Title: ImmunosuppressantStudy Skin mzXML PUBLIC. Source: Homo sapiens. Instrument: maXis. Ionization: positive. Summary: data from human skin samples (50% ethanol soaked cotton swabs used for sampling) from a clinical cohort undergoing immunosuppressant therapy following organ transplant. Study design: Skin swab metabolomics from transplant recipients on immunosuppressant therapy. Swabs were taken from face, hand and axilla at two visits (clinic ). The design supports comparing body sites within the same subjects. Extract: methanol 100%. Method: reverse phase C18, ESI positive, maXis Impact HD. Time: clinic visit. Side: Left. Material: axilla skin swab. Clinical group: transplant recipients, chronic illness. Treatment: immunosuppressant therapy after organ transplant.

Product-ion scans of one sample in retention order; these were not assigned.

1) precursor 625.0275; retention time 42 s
623.0313 (36)
622.0281 (100)
559.0175 (2)
558.0186 (5)
541.0088 (5)
540.0059 (17)
477.9895 (8)
475.9922 (5)
455.9869 (6)
415.9720 (3)
413.9762 (3)
393.9698 (6)
331.9532 (4)
289.9431 (3)

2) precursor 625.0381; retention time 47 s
623.0308 (41)
622.0281 (100)
559.0184 (2)
558.0157 (7)
541.0068 (4)
540.0054 (17)
477.9903 (9)
475.9932 (5)
455.9873 (4)
413.9765 (4)
393.9718 (4)
331.9538 (3)
329.9563 (2)
289.9448 (3)

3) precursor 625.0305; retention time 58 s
623.0308 (33)
622.0285 (100)
559.0178 (2)
558.0171 (5)
541.0089 (4)
540.0071 (14)
477.9888 (7)
475.9932 (4)
455.9866 (5)
413.9761 (2)
393.9713 (4)
331.9547 (2)
290.9290 (2)
289.9420 (2)

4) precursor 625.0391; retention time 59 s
623.0300 (42)
622.0287 (100)
558.0155 (8)
541.0094 (5)
540.0052 (20)
477.9879 (7)
475.9913 (4)
455.9860 (5)
415.9733 (4)
413.9757 (4)
393.9709 (5)
331.9521 (3)
329.9585 (2)
287.9482 (2)

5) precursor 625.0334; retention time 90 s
623.0297 (36)
622.0284 (100)
558.0161 (5)
541.0097 (5)
540.0056 (16)
477.9904 (8)
475.9935 (4)
457.9821 (3)
455.9886 (4)
415.9732 (3)
413.9745 (4)
393.9694 (4)
331.9536 (4)

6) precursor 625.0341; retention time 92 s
623.0307 (33)
622.0283 (100)
558.0161 (6)
541.0084 (5)
540.0047 (15)
477.9903 (7)
475.9954 (3)
455.9856 (3)
413.9771 (3)
395.9687 (2)
393.9711 (3)
373.9626 (2)
331.9548 (3)
289.9430 (3)

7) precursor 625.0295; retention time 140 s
623.0317 (42)
622.0286 (100)
558.0151 (6)
541.0063 (5)
540.0044 (16)
477.9893 (6)
475.9922 (5)
457.9836 (2)
455.9873 (4)
415.9722 (4)
413.9762 (3)
393.9702 (5)
331.9538 (4)
289.9429 (2)

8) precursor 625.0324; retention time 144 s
623.0307 (34)
622.0284 (100)
558.0171 (7)
541.0071 (4)
540.0054 (15)
477.9895 (5)
475.9944 (4)
455.9857 (5)
415.9733 (4)
413.9774 (3)
393.9702 (4)
351.9590 (2)
331.9547 (3)

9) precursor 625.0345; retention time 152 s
623.0309 (34)
622.0287 (100)
558.0167 (6)
541.0083 (5)
540.0055 (16)
477.9904 (7)
475.9922 (4)
455.9862 (3)
415.9732 (3)
413.9740 (4)
393.9695 (6)
331.9523 (3)

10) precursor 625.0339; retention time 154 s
623.0313 (33)
622.0281 (100)
558.0164 (7)
541.0070 (4)
540.0059 (17)
477.9903 (6)
475.9930 (4)
457.9854 (2)
455.9876 (4)
415.9724 (3)
413.9755 (4)
393.9720 (4)
331.9548 (3)
269.9375 (2)

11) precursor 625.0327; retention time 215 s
623.0312 (38)
622.0284 (100)
558.0184 (7)
541.0089 (6)
540.0076 (16)
477.9895 (7)
475.9920 (4)
455.9872 (4)
415.9716 (2)
413.9763 (5)
393.9708 (7)
331.9555 (3)
290.9279 (3)
269.9418 (2)

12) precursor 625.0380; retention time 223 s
623.0305 (38)
622.0280 (100)
558.0156 (5)
541.0073 (4)
540.0060 (16)
477.9895 (6)
475.9917 (4)
457.9861 (2)
455.9881 (4)
415.9718 (4)
413.9787 (3)
393.9716 (4)
331.9553 (2)
289.9453 (3)

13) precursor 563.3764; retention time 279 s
563.3743 (100)
347.1087 (7)
329.0511 (7)
273.0463 (6)
236.0556 (6)
227.0468 (7)
178.0246 (6)

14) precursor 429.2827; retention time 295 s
429.2797 (100)
388.2421 (4)
387.2369 (20)
283.0787 (6)
247.1583 (10)
195.0328 (9)
148.0707 (7)
133.0665 (7)

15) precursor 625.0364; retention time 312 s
623.0297 (36)
622.0278 (100)
558.0144 (6)
541.0060 (5)
540.0063 (16)
477.9898 (10)
475.9904 (4)
455.9888 (3)
415.9694 (3)
413.9770 (3)
393.9678 (7)
351.9596 (4)
331.9566 (6)

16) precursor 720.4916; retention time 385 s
720.4916 (100)
677.4399 (8)
622.0289 (10)
542.8329 (12)
498.2707 (13)
357.8764 (12)
203.0707 (13)
184.0778 (9)
168.1172 (12)
100.1180 (15)

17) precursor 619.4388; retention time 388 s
619.4381 (100)
558.0164 (22)
541.0063 (9)
540.0046 (83)
477.9893 (28)
475.9954 (19)
455.9878 (14)
415.9716 (10)
413.9755 (12)
393.9722 (13)
351.9574 (13)
331.9539 (11)
290.9266 (9)
125.9914 (7)

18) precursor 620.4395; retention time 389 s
620.4431 (59)
558.0152 (41)
541.0069 (14)
540.0067 (100)
477.9878 (37)
475.9926 (25)
455.9843 (37)
415.9715 (19)
413.9771 (22)
395.9625 (14)
393.9692 (39)
331.9543 (24)
311.9479 (12)
289.9449 (16)

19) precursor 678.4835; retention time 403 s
678.4839 (100)
676.0385 (3)
582.7426 (3)
579.3439 (3)
507.0037 (3)
493.3311 (3)
396.9933 (3)
211.1437 (4)
206.9572 (4)
184.0722 (4)
107.9594 (3)
89.0576 (4)

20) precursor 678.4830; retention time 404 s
678.4843 (100)
676.9404 (2)
619.1023 (2)
313.2497 (2)
227.1298 (3)
167.1091 (2)
135.0980 (3)
115.1136 (3)

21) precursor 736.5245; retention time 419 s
736.5241 (100)
259.1728 (1)

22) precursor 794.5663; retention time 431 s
794.5670 (47)
793.7382 (1)
793.5630 (100)
793.3793 (1)

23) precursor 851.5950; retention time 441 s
851.5931 (100)
848.6559 (5)
847.5945 (6)
576.5051 (6)
306.8714 (5)
285.2676 (5)
284.2645 (14)
283.2617 (18)
228.1495 (5)
184.0767 (5)
173.1508 (8)
135.0819 (5)
115.1158 (6)
99.0806 (6)

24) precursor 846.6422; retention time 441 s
829.5902 (6)
388.0609 (5)
369.3289 (5)
327.2917 (7)
309.2201 (5)
285.2656 (6)
284.2645 (21)
283.2638 (100)
281.2485 (5)
173.1516 (18)
133.0877 (19)
117.0894 (7)
116.1179 (5)
115.0709 (5)

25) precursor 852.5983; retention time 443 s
852.6071 (100)
850.6331 (1)
849.6079 (2)
807.7963 (2)
556.1843 (2)
540.9050 (2)
538.8552 (2)
418.3629 (2)
394.2644 (2)
223.1003 (2)
175.0349 (2)
95.0858 (2)

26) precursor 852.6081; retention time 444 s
852.6086 (100)
850.4613 (1)
283.2758 (1)
173.1547 (2)

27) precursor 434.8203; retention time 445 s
427.2994 (65)
389.2454 (38)
371.2492 (31)
357.0069 (46)
331.2142 (40)
317.9701 (36)
311.2172 (100)
290.1818 (50)
273.1661 (42)
195.9461 (54)
139.0805 (43)
115.1030 (42)

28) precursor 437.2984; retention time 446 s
437.2967 (100)
371.2382 (5)
369.2600 (7)
329.1885 (7)
313.1969 (7)
311.2159 (7)
215.1909 (7)
170.0854 (7)
152.9647 (7)
139.0732 (7)
135.0263 (8)

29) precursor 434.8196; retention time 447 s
429.4575 (81)
429.2834 (81)
389.2589 (89)
371.2406 (78)
369.2623 (81)
331.2077 (59)
311.2196 (84)
243.8974 (89)
235.1356 (84)
231.1986 (95)
212.0852 (100)
208.1047 (84)
186.9065 (84)
166.0913 (86)

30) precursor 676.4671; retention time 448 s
676.4673 (100)
674.4354 (3)
419.2291 (5)
417.3369 (2)
286.2712 (2)
285.2703 (4)
284.2665 (2)
283.2724 (2)
283.2459 (2)
195.0022 (3)
166.0939 (3)
132.9861 (3)
131.0823 (2)
109.0984 (2)

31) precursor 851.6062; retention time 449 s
851.6080 (100)
847.6523 (3)
786.9507 (2)
587.4218 (2)
575.7786 (2)
550.9404 (2)
472.8912 (2)
386.9164 (2)
232.2011 (2)
184.0707 (2)
174.1578 (2)
156.0611 (3)
115.0894 (3)

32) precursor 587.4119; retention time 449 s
587.4119 (100)
558.0195 (1)
331.1749 (1)
285.2689 (1)
284.3192 (1)
284.2664 (1)
283.2667 (3)
255.9258 (1)
249.1221 (1)
217.1058 (1)
195.9712 (1)
194.9522 (1)
135.1166 (1)
81.0682 (1)

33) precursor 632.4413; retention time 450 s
632.4445 (100)
630.2719 (5)
519.2674 (3)
455.8295 (5)
349.1600 (5)
299.0689 (5)
283.2516 (5)
195.9702 (4)
103.0768 (5)

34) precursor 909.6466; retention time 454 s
909.6481 (100)
905.7118 (2)
851.6752 (2)
663.3004 (2)
357.1648 (2)
327.9864 (2)
305.0043 (2)
283.2556 (3)
174.1599 (2)
173.1534 (3)
161.0182 (2)
134.9962 (2)
116.1072 (2)
115.1108 (3)

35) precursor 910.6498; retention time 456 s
910.6511 (100)
174.1578 (1)
173.1540 (1)
115.1130 (1)

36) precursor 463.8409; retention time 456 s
447.2923 (41)
429.2765 (73)
427.3032 (41)
371.2379 (70)
369.2629 (100)
331.2105 (41)
311.2151 (58)
273.1803 (52)
215.0946 (38)
175.1244 (43)
173.1532 (68)
137.0331 (42)
117.0909 (57)
97.0258 (36)

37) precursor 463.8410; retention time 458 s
448.2989 (29)
447.2922 (48)
445.3192 (31)
429.2820 (49)
389.2492 (42)
387.2664 (40)
371.2394 (100)
369.2645 (33)
369.2158 (40)
313.1995 (48)
173.1528 (97)
123.0754 (27)
115.1115 (27)

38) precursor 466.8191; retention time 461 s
466.8188 (100)
448.3006 (6)
429.2816 (9)
428.3026 (8)
427.2989 (8)
408.1971 (9)
393.1537 (10)
391.2685 (8)
311.2175 (12)

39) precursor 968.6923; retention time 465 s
968.6929 (100)
964.7390 (4)
805.0760 (4)
511.8854 (4)
454.9536 (4)
449.8670 (4)
434.9765 (3)
343.2094 (4)
240.0995 (4)
239.1900 (5)
200.9480 (4)
184.0777 (4)
173.1561 (11)
157.1202 (4)

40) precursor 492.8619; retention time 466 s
487.3649 (47)
487.3172 (28)
447.2973 (28)
429.2802 (52)
427.3019 (25)
389.2552 (36)
371.2429 (37)
369.2588 (28)
313.1990 (63)
311.2186 (41)
307.0982 (26)
217.1469 (29)
173.1526 (100)
115.0752 (28)

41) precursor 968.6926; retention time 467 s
968.6929 (100)
967.1491 (1)
964.7381 (2)
173.1532 (1)

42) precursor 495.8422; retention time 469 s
495.8411 (100)
485.3412 (2)
448.2924 (2)
447.2869 (3)
445.3168 (3)
389.2492 (3)
387.2738 (3)
372.2408 (2)
371.2483 (2)
370.2696 (2)
369.2665 (3)
331.2091 (2)
311.2175 (4)
173.1533 (5)

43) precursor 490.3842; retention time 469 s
487.3200 (37)
447.2996 (60)
445.3098 (56)
389.2502 (36)
387.2723 (45)
371.2391 (63)
369.2656 (55)
313.1976 (54)
311.2213 (49)
251.1875 (37)
231.1936 (38)
173.1524 (100)
117.0913 (93)
115.1108 (50)

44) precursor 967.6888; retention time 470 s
967.6896 (100)
964.7397 (1)
963.7325 (1)
231.1964 (1)
174.1585 (1)
173.1536 (2)
117.0912 (1)
116.1131 (1)
115.1109 (1)

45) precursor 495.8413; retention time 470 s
495.8413 (100)
487.3185 (2)
446.3198 (2)
445.3148 (2)
429.2837 (3)
428.3093 (2)
427.3034 (2)
387.2758 (2)
371.2386 (2)
311.2203 (5)
255.1553 (2)
173.1524 (3)
153.0899 (2)
115.1118 (2)

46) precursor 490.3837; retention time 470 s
485.3509 (45)
429.2845 (35)
387.2752 (27)
371.2455 (47)
370.2592 (25)
369.2607 (49)
331.2139 (26)
313.1955 (24)
271.1477 (32)
231.1962 (30)
173.1522 (52)
117.0915 (45)
115.1112 (100)
97.0964 (28)

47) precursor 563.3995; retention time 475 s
530.3642 (9)
327.3364 (11)
311.3123 (16)
310.3116 (64)
309.3296 (25)
299.3047 (17)
294.0311 (8)
283.2877 (9)
282.3251 (8)
282.2799 (100)
281.3006 (16)
253.9274 (7)
218.1134 (9)
115.0798 (15)

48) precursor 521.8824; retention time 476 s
445.3153 (42)
443.3035 (39)
429.2809 (84)
389.2488 (76)
387.2734 (43)
372.2435 (44)
369.2602 (60)
332.2018 (42)
227.0891 (42)
175.1344 (46)
173.1554 (100)
168.1071 (43)
117.0899 (94)
115.1105 (43)

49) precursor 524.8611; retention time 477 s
524.8624 (100)
522.5975 (2)
505.3389 (3)
389.2464 (2)
387.2700 (3)
371.2411 (5)
369.2605 (3)
331.2123 (2)
329.2003 (3)
312.2217 (2)
311.2193 (3)
173.1530 (4)
155.0701 (2)

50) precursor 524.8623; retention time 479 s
524.8622 (100)
522.5933 (1)
505.3336 (1)
485.3465 (1)
447.2925 (2)
445.3129 (2)
429.2858 (2)
427.3031 (1)
371.2403 (3)
369.2615 (2)
331.2095 (1)
311.2195 (2)
173.1542 (3)
115.1105 (1)

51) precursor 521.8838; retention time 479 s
505.3333 (33)
487.3308 (44)
485.3470 (32)
447.2926 (39)
429.2835 (42)
427.3008 (44)
389.2507 (44)
387.2723 (40)
371.2414 (41)
369.2596 (59)
311.2192 (61)
173.1549 (100)
117.0907 (72)
115.1124 (55)

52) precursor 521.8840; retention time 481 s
505.3329 (37)
485.3441 (41)
447.2971 (38)
445.3144 (35)
429.2812 (55)
371.2392 (43)
369.2615 (43)
331.2088 (62)
311.2166 (49)
273.1657 (40)
231.1964 (55)
173.1539 (95)
117.0911 (100)
115.1117 (60)

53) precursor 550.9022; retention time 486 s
429.2812 (68)
427.3016 (35)
387.2295 (35)
371.2377 (49)
311.2980 (38)
311.2199 (38)
280.0771 (34)
233.9156 (34)
231.1970 (61)
175.1333 (38)
173.1541 (100)
152.9716 (33)
141.0933 (33)
115.1126 (81)

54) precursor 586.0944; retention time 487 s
558.0212 (78)
554.3914 (46)
554.3538 (59)
553.8757 (72)
553.3923 (100)
530.9651 (52)
469.2732 (45)
368.9636 (38)
333.2149 (43)
311.2088 (48)
300.8070 (46)
295.1659 (51)
209.0797 (58)
79.0741 (46)

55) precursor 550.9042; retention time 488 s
505.3361 (21)
485.3431 (28)
445.3100 (19)
429.2835 (20)
388.2797 (17)
371.2404 (26)
369.2622 (45)
331.2103 (20)
233.1749 (19)
231.1951 (44)
175.1334 (22)
173.1533 (100)
117.0926 (39)
115.1129 (42)

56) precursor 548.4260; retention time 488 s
543.3904 (29)
445.3142 (23)
429.2830 (25)
427.3038 (30)
387.2719 (20)
371.2411 (48)
369.2626 (26)
233.1739 (23)
231.1971 (40)
175.1311 (23)
174.1596 (27)
173.1543 (100)
117.0910 (57)
115.1120 (62)

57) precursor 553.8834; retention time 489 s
553.8835 (100)
505.3329 (1)
447.2947 (1)
445.3170 (1)
429.2839 (1)
387.2733 (1)
371.2397 (1)
369.2612 (1)
311.2175 (1)
173.1537 (3)
115.1131 (1)

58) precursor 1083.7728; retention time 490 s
1083.7738 (100)
1081.8293 (1)
1080.8246 (3)
1079.8182 (3)
290.2435 (1)
289.2375 (1)
232.1996 (1)
231.1943 (1)
174.1577 (2)
173.1532 (5)
117.0908 (1)
116.1144 (1)
115.1122 (2)

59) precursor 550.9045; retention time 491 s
487.3267 (16)
447.2931 (16)
445.3131 (16)
429.2820 (33)
389.2502 (16)
387.2708 (16)
371.2405 (39)
369.2617 (29)
311.2191 (28)
233.1750 (18)
231.1952 (15)
173.1540 (100)
117.0904 (43)
115.1118 (40)

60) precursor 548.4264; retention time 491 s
543.3862 (21)
487.3237 (21)
447.2928 (15)
429.2814 (23)
427.3033 (16)
387.2710 (17)
371.2406 (26)
369.2629 (24)
311.2203 (19)
233.1744 (23)
231.1967 (20)
173.1542 (100)
117.0909 (36)
115.1115 (39)
